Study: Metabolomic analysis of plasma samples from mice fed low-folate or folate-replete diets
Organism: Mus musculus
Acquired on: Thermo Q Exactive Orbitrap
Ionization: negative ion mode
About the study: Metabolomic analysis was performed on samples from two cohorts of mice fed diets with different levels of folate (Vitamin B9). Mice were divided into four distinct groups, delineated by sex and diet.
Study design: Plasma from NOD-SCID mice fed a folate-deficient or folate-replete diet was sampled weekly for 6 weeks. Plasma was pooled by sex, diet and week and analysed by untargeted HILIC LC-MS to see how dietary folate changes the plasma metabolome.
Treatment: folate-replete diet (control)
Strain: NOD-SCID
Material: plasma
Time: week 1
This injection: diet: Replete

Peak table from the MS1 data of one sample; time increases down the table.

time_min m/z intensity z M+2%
8.67 320.093 1.5e5 - -
8.67 990.468 1.1e5 3 -
8.67 991.246 1.1e5 - -
8.67 437.989 8.6e4 - -
8.67 464.982 8.1e4 - -
8.67 548.060 8.1e4 - -
8.67 991.356 5.9e4 - -
8.67 256.048 4.0e4 - -
8.67 144.046 3.9e4 - -
8.69 438.985 2.3e5 1 -
8.69 994.797 1.6e5 - -
8.69 265.020 1.5e5 - -
8.69 549.057 1.3e5 - -
8.69 990.690 1.2e5 - -
8.69 396.985 1.1e5 - -
8.69 891.719 1.1e5 - -
8.69 234.922 9.4e4 - -
8.69 891.519 9.4e4 - -
8.69 227.104 6.9e4 - -
8.69 289.909 6.2e4 - -
8.69 406.904 6.0e4 - -
8.71 792.538 5.1e5 1 -
8.71 128.892 3.8e5 1 103
8.71 146.867 1.7e5 - -
8.71 132.887 1.7e5 - -
8.71 144.870 1.6e5 - -
8.71 795.558 1.6e5 - -
8.71 986.915 1.5e5 - -
8.71 987.248 1.3e5 - -
8.71 868.575 1.2e5 - -
8.71 994.686 1.1e5 - -
8.71 108.902 1.1e5 - -
8.71 364.890 1.0e5 - -
8.71 303.121 9.9e4 - -
8.71 292.892 8.7e4 - -
8.71 449.030 8.2e4 - -
8.71 110.899 7.7e4 - -
8.71 300.121 7.0e4 - -
8.71 252.942 5.8e4 - -
8.71 810.289 5.6e4 - -
8.73 189.089 2.7e5 - -
8.73 986.469 1.6e5 - -
8.73 346.892 1.0e5 - -
8.73 241.030 9.4e4 - -
8.73 223.009 7.3e4 - -
8.73 384.973 7.2e4 - -
8.73 215.067 6.9e4 - -
8.73 841.542 6.8e4 - -
8.73 306.014 6.7e4 - -
8.75 990.913 2.1e5 - -
8.75 214.948 2.1e5 - -
8.75 995.131 2.0e5 - -
8.75 822.568 1.6e5 - -
8.75 987.027 1.2e5 - -
8.75 326.066 1.1e5 - -
8.75 868.840 1.1e5 - -
8.75 310.903 9.8e4 - -
8.75 285.062 4.1e4 - -
8.77 470.084 3.7e5 - -
8.77 250.094 3.1e5 - -
8.77 290.089 3.0e5 - -
8.77 71.014 2.9e5 - -
8.77 506.060 2.8e5 - -
8.77 116.035 2.1e5 - -
8.77 509.053 2.0e5 1 -
8.77 508.058 2.0e5 - -
8.77 88.004 1.8e5 - -
8.77 816.537 1.7e5 1 -
8.77 112.999 1.1e5 - -
8.77 137.025 9.4e4 - -
8.77 152.884 8.0e4 - -
8.78 87.009 4.2e5 - -
8.78 117.020 3.8e5 - -
8.78 794.551 3.2e5 - -
8.78 403.083 2.7e5 1 29
8.78 233.044 2.0e5 - -
8.78 160.062 1.8e5 - -
8.78 995.019 1.6e5 - -
8.78 342.131 1.6e5 - -
8.78 142.051 1.4e5 - -
8.78 253.218 1.1e5 - -
8.78 840.538 1.1e5 - -
8.78 217.119 9.6e4 - -
8.78 211.974 9.3e4 - -
8.78 216.088 8.1e4 - -
8.78 276.997 7.9e4 - -
8.78 235.041 7.5e4 - -
8.78 313.057 6.7e4 - -
8.78 72.240 6.7e4 - -
8.78 402.087 6.5e4 - -
8.78 83.025 4.9e4 - -
8.80 217.019 3.2e5 - -
8.80 105.019 2.6e5 - -
8.80 425.065 2.1e5 - -
8.80 378.074 1.5e5 - -
8.80 268.050 1.0e5 - -
8.80 217.114 9.8e4 - -
8.80 102.020 8.7e4 - -
8.80 304.017 8.5e4 - -
8.80 158.083 6.8e4 - -
